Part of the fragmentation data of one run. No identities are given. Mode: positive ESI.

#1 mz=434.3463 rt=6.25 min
strong (>30%): 425.8093 426.3125 428.2879
medium (5-30%): 102.0675 110.8633 133.0861 199.1280 199.1544 210.1106 211.1214 232.1314 254.1392 259.1510 261.1704 307.7274 328.7454 332.2211 337.1730 340.7049 348.7169 349.7108 351.1976 372.7848 393.1703 399.2699 411.1784 417.2950 423.1663 425.9683 426.8080 427.7983 428.7508 428.7896 429.1749

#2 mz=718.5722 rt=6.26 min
strong (>30%): 701.5051 702.5101
medium (5-30%): 117.0881 131.0741 133.0853 157.0641 177.1111 183.0979 205.1384 223.0602 223.1330 229.1227 233.1791 244.2410 265.1666 271.0956 283.1744 303.2344 309.1555 309.1952 321.6827 327.2011 352.2585 353.2178 365.1432 376.3117 397.2500 401.1902 437.3480 441.2772 579.2858 658.4800 670.8223 686.3905 703.5101 713.7751

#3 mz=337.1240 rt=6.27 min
strong (>30%): 97.9965 109.1098 119.0844 133.0853 143.0068 151.0973 221.1113 241.1950 258.1125 275.1983 298.1683 303.3106 309.1380 311.1329 318.8719 335.1163 335.1889

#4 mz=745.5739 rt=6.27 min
strong (>30%): 227.1996
medium (5-30%): 133.0844 141.1186 177.1134 221.1419 228.2039 243.2321 249.1705 287.2525 331.2885 397.2456 410.2807 613.4434 729.5029 730.5056 733.1759
weak (<5%): 117.0858 131.0724 159.8219 163.1137 186.0800 228.1036 239.2413 280.1325 285.1696 309.1979 315.2080 330.9122 332.2010 349.9227 359.2769 396.2318 413.2621 415.2459 539.3150 725.3781

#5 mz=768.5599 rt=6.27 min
strong (>30%): 123.0834 125.0943 135.1183 153.0610 167.1040 175.1293 177.1108 191.1284 227.1993 253.0614 255.2325 265.1642 283.1788 320.1904 321.2478 323.2000 327.2012 331.2089 335.0007 400.1873 459.2613 470.2636 497.2811 525.2979 534.8383 601.3018 639.3416 707.0031 723.4858 753.4916 764.2261 764.5757 765.4149 766.3920
medium (5-30%): 748.5344 766.5964

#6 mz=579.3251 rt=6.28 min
strong (>30%): 301.1421
medium (5-30%): 105.0305 110.0296 222.0251 255.1086 257.2502 261.1290 267.1297 273.2276 301.2539 302.1449 306.1321 337.2022 363.7579 377.1969 464.3327 492.1912 545.3311 576.3207 577.3408 579.3217
weak (<5%): 439.2817 559.3748

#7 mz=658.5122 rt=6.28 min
strong (>30%): 227.2003
medium (5-30%): 133.0844 177.1131 228.2039 641.4467 642.4523
weak (<5%): 161.1160 173.9973 178.1114 195.1264 199.2088 202.0379 214.1162 221.1360 229.2054 239.1537 243.2317 265.1662 271.2268 273.2409 283.1656 287.2602 288.2614 309.1817 359.2810 360.2881 365.1362 366.1413 393.3168 403.2998 441.2672 477.2831 503.3118 511.2103 643.4570 652.4081

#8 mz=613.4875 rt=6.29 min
strong (>30%): 227.2004 597.4208
medium (5-30%): 133.0844 177.1114 199.2050 221.1375 228.2021 243.2300 265.1655 287.2558 288.2598 309.1887 337.1042 359.2744 598.4209 599.4207
weak (<5%): 109.1036 113.1336 117.0925 137.0922 155.0995 183.0712 187.0958 260.1650 283.1761 297.3296 353.2146 355.2390 382.1986 423.2312 437.2111 437.3422 443.2137 457.2996 460.2849 572.8633

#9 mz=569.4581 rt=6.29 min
strong (>30%): 133.0869 177.1128 227.2003 228.2062 553.3958
medium (5-30%): 117.0933 119.0866 161.1192 176.9205 199.2102 221.1368 222.1366 229.2101 243.2298 244.2399 275.2064 287.2619 288.2623 301.1410 302.1408 318.9041 329.2581 338.2036 353.2197 359.2824 371.2338 372.2285 382.7235 407.2903 411.1896 464.2645 481.3699 539.3126 554.4064 558.8740 567.3509

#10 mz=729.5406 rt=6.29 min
strong (>30%): 227.2003
medium (5-30%): 133.0868 177.1126 185.0537 221.1395 228.2024 309.1923 315.2240 337.1064 353.2184 359.2792 663.4477
weak (<5%): 105.0387 107.0883 175.1268 181.1582 210.1145 233.0670 285.1530 315.2524 331.0174 378.2714 396.4894 397.2402 460.0460 468.2656 523.3511 603.3956 615.3854 616.9005 659.3174 667.4131 669.4023 671.4409 685.4712 717.9195

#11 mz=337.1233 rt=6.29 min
strong (>30%): 138.0413 151.0972 156.8849 193.9645 227.2009 250.8808 257.1101 292.1246 295.1635 297.0623 301.2437 319.2734 320.2831 322.2502

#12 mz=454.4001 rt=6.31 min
strong (>30%): 133.0843 437.3469 438.3512
medium (5-30%): 155.1797 177.1107 178.1125 195.1264 221.1371 239.1474 243.2307 283.1751 287.2600 349.2925
weak (<5%): 111.1210 114.0915 135.1009 175.1057 196.0941 199.2064 200.2108 244.2379 261.8755 284.0864 284.1853 291.1942 305.2737 315.1234 315.1799 316.1053 318.6902 331.2834 335.2957 425.2180 434.7369 439.3566 452.3736

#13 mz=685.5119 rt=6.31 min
strong (>30%): 227.2000
medium (5-30%): 133.0848 177.1089 221.1365 228.2042 228.2292 265.1667 293.2061 359.2793 619.4106
weak (<5%): 107.0800 109.1036 123.1144 137.1387 157.1066 161.1292 166.0879 174.1101 222.9980 227.2333 255.2340 271.2235 273.2474 278.0899 303.1549 309.1920 313.0974 337.2097 353.2086 384.2301 423.2810 435.3341 511.3585 615.3607 639.2916 666.3502

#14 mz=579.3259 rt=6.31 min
strong (>30%): 301.1423 576.3810 577.3839
medium (5-30%): 302.1465 575.3764
weak (<5%): 109.0704 119.0888 133.0821 150.0287 161.1140 244.1653 250.1381 287.2585 303.1491 319.1550 327.1906 375.1957 433.2004 524.3521 576.4759 577.5148 579.3220

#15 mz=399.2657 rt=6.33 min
strong (>30%): 133.0851 151.0955 319.2850 320.2887
medium (5-30%): 107.0697 112.9940 113.1315 124.9921 125.1299 152.1061 161.9933 169.1959 188.8129 196.7878 213.2207 214.2237 221.8948 227.1991 257.2437 259.2481 278.1528 296.2848 379.8892

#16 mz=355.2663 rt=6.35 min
strong (>30%): 105.0366 177.0839 227.1258 326.1770 339.1546

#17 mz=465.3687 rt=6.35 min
strong (>30%): 227.2009
medium (5-30%): 228.2038 385.2919
weak (<5%): 133.0863 229.2072 283.1754 386.2947 451.3523

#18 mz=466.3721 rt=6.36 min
strong (>30%): 227.2005
medium (5-30%): 228.2038 385.2910
weak (<5%): 87.9697 123.0458 123.1230 133.0850 134.0848 155.0993 177.1133 229.2047 244.9734 272.2333 283.1783 285.2836 386.2975 387.3027 421.3175 423.2314 424.1727 466.3713

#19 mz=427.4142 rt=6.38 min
strong (>30%): 324.3259 325.3292
medium (5-30%): 116.0835 161.1341 228.9541 233.1457 309.2856 326.3317 355.9097 407.3322 424.7709

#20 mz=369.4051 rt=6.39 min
strong (>30%): 123.0813 139.1483 203.1897 227.1229 251.2020 269.1548 286.2873 324.3272 325.3308 345.2045 367.1447 367.2141 367.2700

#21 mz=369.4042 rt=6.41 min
strong (>30%): 324.3256 327.1940
medium (5-30%): 136.9199 149.1362 199.1347 228.1274 325.3220 330.1315 339.0850 345.2094

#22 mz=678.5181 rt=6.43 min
strong (>30%): 119.0822 131.0700 131.0860 133.0845 201.1626 247.2038 283.1720 285.1762 315.1725 337.1074 349.1832 365.1350 366.1380 369.1683 370.1790 372.2398 379.1638 411.3323 529.2433 635.3834 661.4552 662.4492
medium (5-30%): 125.0921 135.1136 173.1171 207.0506 214.1014 243.1263 281.2473 298.1664 339.1179 382.1904 459.2956 471.3332 575.7786 658.4308

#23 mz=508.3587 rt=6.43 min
strong (>30%): 309.2774
medium (5-30%): 102.0687 107.0861 120.1040 125.0965 135.1182 139.0779 142.0597 143.1114 151.1093 164.1289 185.0805 213.1163 223.1255 227.2039 244.0905 256.8708 271.2657 297.8403 309.1973 310.2812 356.2210 365.1621 390.3294 409.3387 414.7708 417.2363 428.3749 430.3676 453.2859 455.3539 460.1606 473.7838 485.8161 491.7985 505.3151

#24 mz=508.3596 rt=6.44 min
strong (>30%): 309.2777
medium (5-30%): 91.0639 93.0650 95.0840 119.0876 121.0987 127.0767 127.9995 141.1087 154.9385 188.1005 227.1958 244.0854 282.8844 310.2828 353.2329 372.2475 428.3733 449.7893 458.7798 485.8198 493.3531
weak (<5%): 120.0975 139.1201 147.0843 155.1043 200.0560 221.1384 243.1563 304.2044 309.3529 401.1741 417.2364 463.2450 477.2174 505.3469

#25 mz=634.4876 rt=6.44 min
strong (>30%): 247.2073 320.2294 339.1533 617.4261 618.4316
medium (5-30%): 102.0687 121.0682 123.0812 133.0867 143.1019 171.0827 172.9392 174.1414 177.1180 189.1244 223.1552 244.1650 248.2051 256.1734 265.1653 287.2347 291.2431 301.2710 307.1800 307.2462 318.1763 337.1043 342.1892 435.2424 472.3222 487.2809 511.3536 566.2864 619.4339 620.4283 632.3328

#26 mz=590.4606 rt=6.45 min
strong (>30%): 573.4023 574.4011
medium (5-30%): 107.0470 123.0812 133.0873 143.1090 176.1358 177.1146 191.0998 193.1235 209.1112 217.1200 220.1272 222.1436 230.1530 240.1277 251.1609 254.2614 265.1657 269.1774 279.1483 291.2313 297.1716 309.1938 309.2777 314.2062 326.1985 339.2241 404.2462 431.7694 447.2570 459.2654 571.4503 575.4156 580.7891 587.4008

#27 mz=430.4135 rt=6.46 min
strong (>30%): 311.2939 312.2949
medium (5-30%): 106.0681 119.0865 136.0651 149.0245 168.1078 191.1421 211.9309 232.1426 239.1798 269.1546 307.2671 309.2817 369.1828 370.1790 413.3105 418.9072 428.2617 428.3668

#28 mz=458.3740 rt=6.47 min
strong (>30%): 315.1802 441.3198
medium (5-30%): 103.0533 121.0638 133.0856 136.9222 143.0186 145.0683 151.0946 162.0717 165.0889 170.0908 223.1314 238.8878 245.8611 271.1541 274.2143 282.3096 291.2286 307.2567 316.1799 317.1875 351.1512 353.1732 369.1583 370.1743 387.1710 396.1684 404.2982 417.1958 419.1432 421.3318 442.3215 442.3871 443.3286 444.3190

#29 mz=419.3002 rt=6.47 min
strong (>30%): 105.0353 116.1092 144.1001 163.0745 164.0774 171.1135 221.1277 231.0346 235.0956 253.1720 264.2260 272.1703 283.2691 284.2672 319.1346 353.2053 359.0673 384.3311 387.1817 395.2074 396.2040 417.2727
medium (5-30%): 401.2943

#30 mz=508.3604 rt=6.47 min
strong (>30%): 429.3193 430.3255
medium (5-30%): 95.0849 112.9686 126.9871 127.1103 133.0864 177.1142 181.0055 191.1448 203.1725 227.1827 230.1108 239.1472 265.1576 290.8005 309.2824 327.1945 331.2377 354.8153 383.1122 395.2232 407.3442 408.3398 410.7197 421.2257 449.7906 485.1614 503.3171

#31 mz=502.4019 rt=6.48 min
strong (>30%): 359.2060 407.3368 485.3479 486.3502
medium (5-30%): 133.0864 147.1182 149.0999 165.0912 177.1098 178.1195 193.0905 221.1365 247.2061 271.1561 291.2282 307.2584 335.2574 359.2635 360.2108 361.2119 408.3365 424.3647 425.3772 487.3425
weak (<5%): 109.0953 121.0657 145.0996 147.0760 255.1642 275.1965 292.2346 365.9760 372.1788 441.3280 472.8024 488.3513

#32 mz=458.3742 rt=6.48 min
strong (>30%): 315.1803 441.3201 442.3209
medium (5-30%): 91.0499 111.1147 117.0882 121.0637 122.0687 124.0271 133.0855 159.1140 160.0408 163.0757 165.0885 177.1127 200.1518 209.1160 221.0872 221.1393 223.0188 227.1918 253.2070 265.2582 269.1842 271.1576 279.2349 291.2371 293.2504 315.1376 316.1839 326.1018 365.9037 375.1649 394.1768 410.1803 455.2695

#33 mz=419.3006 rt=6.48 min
strong (>30%): 105.0358 128.1481 135.1183 163.0751 221.1197 276.2066 400.3307
medium (5-30%): 249.1832 317.8327 372.1596 399.2993 416.3665 417.1826 417.2654

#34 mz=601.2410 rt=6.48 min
strong (>30%): 117.0861 123.0416 142.0574 149.0619 150.0579 157.0219 177.1118 179.1275 188.1034 210.1174 213.2123 219.1227 221.1426 224.1336 233.0773 239.1492 243.1536 261.1063 285.9324 298.1652 301.2783 325.1798 333.1948 342.1049 404.2746 463.2368 502.8104 505.3027 506.7875 570.2918 589.8661 590.8903 593.9171 597.9037 598.8943 599.3665

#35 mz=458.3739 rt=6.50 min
strong (>30%): 315.1809 316.1830 441.3202
medium (5-30%): 91.9922 96.0890 105.0387 105.0652 113.1336 119.0845 121.0605 165.0934 177.1150 191.1807 205.1869 209.1135 227.1279 271.1525 291.2350 292.2367 296.1549 305.1383 363.3146 367.3503 387.1664 394.2321 413.3513 421.3036 434.1486 442.3282 443.3220 455.1974 456.1880
weak (<5%): 91.0546 107.0492 162.1377 195.1709

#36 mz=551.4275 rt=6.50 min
strong (>30%): 133.0845 177.1128 542.8827 543.3865 549.8901
medium (5-30%): 105.0285 137.1295 144.0764 167.0682 175.0977 257.2504 296.1960 317.7122 326.7125 333.1852 337.1148 338.2438 421.2384 426.2190 429.3206 461.2492 498.8477 508.2881 523.3375 534.3698 541.0037 542.3040 544.3890 544.8633 545.8693 546.3766 548.6049 549.3382

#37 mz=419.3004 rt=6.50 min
strong (>30%): 105.0324 111.0435 119.0801 125.1300 133.0900 151.0752 163.0729 169.1019 189.0398 203.0934 235.1294 239.1529 243.9013 251.1832 283.2761 294.2215 308.1951 334.8481 399.3329 416.3801 417.1913 417.3723

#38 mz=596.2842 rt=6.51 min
strong (>30%): 105.0320 149.0597 163.0751 193.0839 341.1013
medium (5-30%): 106.0369 113.1273 123.1254 131.0679 133.0861 150.0644 150.0823 163.1164 164.0795 171.1193 177.1109 182.1550 199.1377 207.0193 211.1706 221.1166 223.1287 243.1567 309.2034 328.2163 342.1039 399.1524 415.2702 429.3112 438.2302 563.3574 582.4103 586.9089 587.4086 589.3834 594.3776

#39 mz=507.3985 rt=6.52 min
strong (>30%): 429.3183 498.8552 499.3556 501.3339
medium (5-30%): 133.0851 177.1110 221.1374 257.2485 407.3367 408.3375 414.7610 415.2700 424.3630 425.3705 430.3227 499.8557 501.8363 505.8656
weak (<5%): 155.0964 161.1139 199.1210 265.1673 289.1613 309.2781 360.2443 375.2070 406.2526 429.2526 467.8065 476.8421 485.8151 502.3430

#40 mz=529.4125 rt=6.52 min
strong (>30%): 133.0855 436.7757 509.4070 520.8680 521.3671 523.3511 526.4310 527.4340 527.8750
medium (5-30%): 102.0667 111.0748 125.0924 177.1105 180.0839 221.1343 227.1976 245.1399 298.7331 309.2797 332.1937 333.1982 342.7706 411.3081 428.2610 437.2643 447.2364 452.9220 455.3285 490.7718 491.3710 512.3567 521.8762 527.8265

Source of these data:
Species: Homo sapiens
Instrument: maXis
Sample: material: skin swab
Project: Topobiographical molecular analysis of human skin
